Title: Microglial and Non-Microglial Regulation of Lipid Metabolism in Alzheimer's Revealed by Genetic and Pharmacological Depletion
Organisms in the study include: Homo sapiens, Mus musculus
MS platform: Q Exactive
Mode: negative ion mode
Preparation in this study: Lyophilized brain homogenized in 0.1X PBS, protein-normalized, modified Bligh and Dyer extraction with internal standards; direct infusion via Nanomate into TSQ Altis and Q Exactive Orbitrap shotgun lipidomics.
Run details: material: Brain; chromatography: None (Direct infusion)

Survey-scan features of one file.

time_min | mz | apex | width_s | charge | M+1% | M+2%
0.88 | 709.095 | 4.7e4 | 3 | - | - | -
0.90 | 849.030 | 6.0e4 | 29 | - | - | -
0.91 | 774.026 | 6.0e4 | 8 | - | - | -
0.91 | 694.086 | 5.9e4 | 7 | - | - | -
0.91 | 731.135 | 5.2e4 | 3 | - | - | -
0.91 | 706.105 | 4.7e4 | 3 | - | - | -
0.91 | 629.543 | 4.5e4 | 6 | - | - | -
0.94 | 790.038 | 5.0e4 | 6 | - | - | -
0.94 | 632.094 | 4.5e4 | 6 | - | - | -
0.95 | 887.606 | 5.7e4 | 10 | - | - | -
0.95 | 687.091 | 5.5e4 | 21 | - | - | -
0.95 | 690.092 | 5.3e4 | 4 | - | - | -
0.96 | 870.553 | 5.8e4 | 7 | - | - | -
0.96 | 743.998 | 5.5e4 | 3 | - | - | -
0.96 | 812.975 | 5.4e4 | 19 | - | - | -
0.96 | 706.105 | 5.1e4 | 3 | - | - | -
0.96 | 793.530 | 4.7e4 | 6 | - | - | -
0.99 | 854.960 | 4.9e4 | 5 | - | - | -
0.99 | 688.929 | 4.4e4 | 3 | - | - | -
1.00 | 724.053 | 3.9e4 | 6 | - | - | -
1.03 | 551.456 | 4.6e4 | 6 | - | - | -
1.05 | 735.068 | 4.3e4 | 8 | - | - | -
1.05 | 749.989 | 3.7e4 | 5 | - | - | -
1.08 | 931.550 | 5.7e4 | 3 | - | - | -
1.08 | 664.990 | 5.7e4 | 5 | - | - | -
1.09 | 629.543 | 5.4e4 | 8 | - | - | -
1.09 | 644.113 | 3.9e4 | 5 | - | - | -
1.10 | 618.963 | 6.0e4 | 6 | - | - | -
1.10 | 808.582 | 5.5e4 | 3 | - | - | -
1.10 | 955.926 | 5.3e4 | 7 | - | - | -
1.10 | 733.132 | 5.2e4 | 10 | - | - | -
1.10 | 788.042 | 4.5e4 | 7 | - | - | -
1.10 | 709.095 | 4.5e4 | 3 | - | - | -
1.10 | 742.063 | 4.1e4 | 7 | - | - | -
1.11 | 601.494 | 5.4e4 | 7 | - | - | -
1.11 | 790.039 | 4.6e4 | 6 | - | - | -
1.12 | 858.955 | 4.4e4 | 10 | - | - | -
1.12 | 717.522 | 5.8e4 | 5 | - | - | -
1.12 | 842.622 | 5.7e4 | 6 | - | - | -
1.12 | 577.448 | 5.5e4 | 8 | - | - | -
1.12 | 793.529 | 5.4e4 | 6 | - | - | -
1.12 | 842.943 | 4.4e4 | 5 | - | - | -
1.15 | 812.975 | 6.0e4 | 6 | - | - | -
1.15 | 805.047 | 5.9e4 | 5 | - | - | -
1.15 | 918.925 | 5.6e4 | 6 | - | - | -
1.15 | 563.107 | 5.2e4 | 3 | - | - | -
1.15 | 639.115 | 5.1e4 | 3 | - | - | -
1.16 | 851.027 | 5.1e4 | 8 | - | - | -
1.16 | 743.998 | 4.8e4 | 4 | - | - | -
1.17 | 702.012 | 3.2e4 | 4 | - | - | -
1.18 | 667.991 | 5.1e4 | 5 | - | - | -
1.21 | 604.995 | 6.0e4 | 4 | - | - | -
1.23 | 721.053 | 5.7e4 | 14 | - | - | -
1.26 | 694.086 | 5.7e4 | 3 | - | - | -
1.29 | 591.138 | 5.5e4 | 4 | - | - | -
1.29 | 528.447 | 5.4e4 | 6 | - | - | -
1.29 | 827.490 | 5.4e4 | 6 | - | - | -
1.30 | 638.024 | 6.0e4 | 7 | - | - | -
1.30 | 717.022 | 5.7e4 | 11 | - | - | -
1.30 | 855.500 | 5.6e4 | 7 | - | - | -
1.30 | 780.563 | 5.0e4 | 5 | - | - | -
1.31 | 840.944 | 5.9e4 | 7 | - | - | -
1.31 | 868.946 | 5.7e4 | 3 | - | - | -
1.31 | 804.469 | 5.4e4 | 17 | - | - | -
1.32 | 668.960 | 6.0e4 | 8 | - | - | -
1.32 | 739.506 | 5.2e4 | 6 | - | - | -
1.32 | 644.113 | 4.8e4 | 5 | - | - | -
1.32 | 849.030 | 5.5e4 | 11 | - | - | -
1.35 | 805.047 | 5.6e4 | 9 | - | - | -
1.38 | 569.099 | 6.0e4 | 6 | - | - | -
1.38 | 605.056 | 5.5e4 | 3 | - | - | -
1.38 | 658.522 | 4.0e4 | 3 | - | - | -
1.39 | 536.465 | 5.8e4 | 19 | - | - | -
1.40 | 820.619 | 5.3e4 | 4 | - | - | -
1.41 | 721.114 | 6.0e4 | 20 | - | - | -
1.41 | 856.958 | 5.5e4 | 5 | - | - | -
1.41 | 577.123 | 5.4e4 | 5 | - | - | -
1.41 | 867.545 | 4.8e4 | 7 | - | - | -
1.42 | 855.500 | 5.7e4 | 9 | - | - | -
1.42 | 762.008 | 5.3e4 | 6 | - | - | -
1.42 | 826.576 | 4.9e4 | 7 | - | - | -
1.42 | 733.977 | 4.6e4 | 3 | - | - | -
1.43 | 551.456 | 5.5e4 | 12 | - | - | -
1.43 | 782.563 | 5.4e4 | 3 | - | - | -
1.44 | 844.939 | 5.2e4 | 6 | - | - | -
1.44 | 740.065 | 4.5e4 | 4 | - | - | -
1.46 | 618.962 | 5.5e4 | 10 | - | - | -
1.46 | 540.477 | 5.3e4 | 3 | - | - | -
1.46 | 569.439 | 4.1e4 | 3 | - | - | -
1.49 | 834.572 | 5.3e4 | 9 | - | - | -
1.50 | 850.604 | 5.7e4 | 9 | - | - | -
1.50 | 528.306 | 5.0e4 | 5 | - | - | -
1.50 | 802.937 | 4.9e4 | 4 | - | - | -
1.51 | 753.499 | 6.0e4 | 6 | - | - | -
1.51 | 747.992 | 5.9e4 | 15 | - | - | -
1.51 | 918.924 | 5.0e4 | 4 | - | - | -
1.51 | 683.467 | 4.4e4 | 4 | - | - | -
1.52 | 528.447 | 5.9e4 | 15 | - | - | -
1.52 | 638.024 | 5.4e4 | 6 | - | - | -
1.53 | 571.034 | 6.0e4 | 12 | - | - | -
1.53 | 842.925 | 5.3e4 | 4 | - | - | -
1.54 | 765.096 | 5.5e4 | 5 | - | - | -
1.55 | 844.602 | 5.3e4 | 7 | - | - | -
1.55 | 688.991 | 5.2e4 | 7 | - | - | -
1.55 | 569.099 | 4.8e4 | 6 | - | - | -
1.56 | 836.922 | 4.8e4 | 5 | - | - | -
1.57 | 840.945 | 5.1e4 | 11 | - | - | -
1.57 | 839.008 | 5.0e4 | 6 | - | - | -
1.59 | 731.979 | 6.0e4 | 10 | - | - | -
1.59 | 570.961 | 5.2e4 | 5 | - | - | -
1.59 | 790.971 | 5.8e4 | 8 | - | - | -
1.59 | 806.565 | 5.7e4 | 9 | - | - | -
1.59 | 710.037 | 4.0e4 | 4 | - | - | -
1.60 | 760.010 | 5.5e4 | 5 | - | - | -
1.61 | 696.022 | 4.8e4 | 10 | - | - | -
1.62 | 880.609 | 5.8e4 | 3 | - | - | -
1.62 | 858.618 | 5.8e4 | 15 | - | - | -
1.62 | 676.076 | 5.6e4 | 4 | - | - | -
1.62 | 786.926 | 5.0e4 | 5 | - | - | -
1.62 | 859.519 | 4.8e4 | 3 | - | - | -
1.62 | 604.995 | 4.7e4 | 3 | - | - | -
1.62 | 733.977 | 4.7e4 | 7 | - | - | -
1.62 | 659.122 | 4.6e4 | 3 | - | - | -
1.63 | 815.551 | 5.5e4 | 5 | - | - | -
1.63 | 768.952 | 5.1e4 | 3 | - | - | -
1.63 | 849.030 | 4.4e4 | 5 | - | - | -
1.64 | 647.123 | 4.9e4 | 3 | - | - | -
1.64 | 717.120 | 4.8e4 | 3 | - | - | -
1.65 | 669.143 | 4.6e4 | 11 | - | - | -
1.66 | 893.486 | 5.3e4 | 2 | - | - | -
1.66 | 573.031 | 5.3e4 | 5 | - | - | -
1.66 | 851.027 | 5.1e4 | 3 | - | - | -
1.66 | 757.071 | 4.9e4 | 7 | - | - | -
1.66 | 774.026 | 4.5e4 | 6 | - | - | -
1.66 | 607.151 | 5.6e4 | 11 | - | - | -
1.66 | 784.482 | 5.6e4 | 8 | - | - | -
1.66 | 834.571 | 5.5e4 | 12 | - | - | -
1.66 | 867.545 | 5.1e4 | 13 | - | - | -
1.66 | 799.056 | 4.9e4 | 5 | - | - | -
1.66 | 821.625 | 4.4e4 | 5 | - | - | -
1.67 | 671.140 | 5.6e4 | 4 | - | - | -
1.67 | 782.524 | 4.8e4 | 7 | - | - | -
1.68 | 536.465 | 4.1e4 | 3 | - | - | -
1.73 | 761.513 | 5.1e4 | 9 | - | - | -
1.73 | 767.935 | 5.7e4 | 5 | - | - | -
1.73 | 755.574 | 5.0e4 | 3 | - | - | -
1.74 | 960.930 | 5.9e4 | 15 | - | - | -
1.74 | 745.995 | 5.4e4 | 5 | - | - | -
1.74 | 659.122 | 5.3e4 | 4 | - | - | -
1.74 | 569.099 | 4.7e4 | 3 | - | - | -
1.75 | 782.563 | 5.9e4 | 6 | - | - | -
1.75 | 581.430 | 5.8e4 | 8 | - | - | -
1.75 | 851.027 | 5.5e4 | 5 | - | - | -
1.75 | 808.583 | 5.4e4 | 7 | - | - | -
1.79 | 821.625 | 5.0e4 | 5 | - | - | -
1.80 | 778.473 | 5.8e4 | 17 | - | - | -
1.80 | 700.948 | 5.8e4 | 6 | - | - | -
1.80 | 753.499 | 5.5e4 | 14 | - | - | -
1.80 | 752.919 | 5.5e4 | 6 | - | - | -
1.81 | 605.057 | 5.7e4 | 4 | - | - | -
1.81 | 666.055 | 5.6e4 | 6 | - | - | -
1.81 | 662.061 | 5.0e4 | 14 | - | - | -
1.82 | 536.465 | 4.7e4 | 8 | - | - | -
1.83 | 876.931 | 5.4e4 | 14 | - | - | -
1.84 | 528.306 | 5.8e4 | 7 | - | - | -
1.85 | 808.583 | 5.3e4 | 6 | - | - | -
1.87 | 726.941 | 5.7e4 | 4 | - | - | -
1.89 | 752.919 | 5.8e4 | 12 | - | - | -
1.89 | 941.915 | 5.3e4 | 5 | - | - | -
1.89 | 795.566 | 4.8e4 | 4 | - | - | -
1.89 | 769.090 | 4.6e4 | 5 | - | - | -
1.92 | 678.074 | 5.4e4 | 3 | - | - | -
1.92 | 577.259 | 5.3e4 | 4 | - | - | -
1.92 | 648.045 | 4.7e4 | 3 | - | - | -
1.94 | 834.944 | 4.9e4 | 10 | - | - | -
1.94 | 776.938 | 5.2e4 | 4 | - | - | -
1.94 | 840.561 | 4.4e4 | 4 | - | - | -
1.94 | 877.622 | 4.3e4 | 4 | - | - | -
1.95 | 822.557 | 5.7e4 | 8 | - | - | -
1.95 | 686.000 | 5.5e4 | 6 | - | - | -
1.95 | 893.486 | 5.3e4 | 6 | - | - | -
1.95 | 747.992 | 4.5e4 | 7 | - | - | -
1.95 | 736.967 | 4.5e4 | 4 | - | - | -
1.96 | 790.971 | 5.1e4 | 6 | - | - | -
1.96 | 815.070 | 5.1e4 | 8 | - | - | -
1.99 | 708.933 | 5.0e4 | 3 | - | - | -
1.99 | 673.076 | 4.6e4 | 4 | - | - | -
1.99 | 782.523 | 4.4e4 | 5 | - | - | -
2.00 | 620.958 | 5.2e4 | 5 | - | - | -
2.01 | 552.971 | 4.7e4 | 7 | - | - | -
2.01 | 707.036 | 4.7e4 | 6 | - | - | -
2.01 | 753.499 | 5.9e4 | 3 | - | - | -
2.02 | 570.961 | 5.4e4 | 9 | - | - | -
2.02 | 684.954 | 5.2e4 | 9 | - | - | -
2.03 | 991.911 | 5.5e4 | 4 | - | - | -
2.03 | 616.081 | 4.9e4 | 3 | - | - | -
2.03 | 798.960 | 4.4e4 | 7 | - | - | -
2.04 | 719.117 | 5.7e4 | 18 | - | - | -
2.04 | 824.993 | 5.4e4 | 6 | - | - | -
2.04 | 731.979 | 4.7e4 | 4 | - | - | -
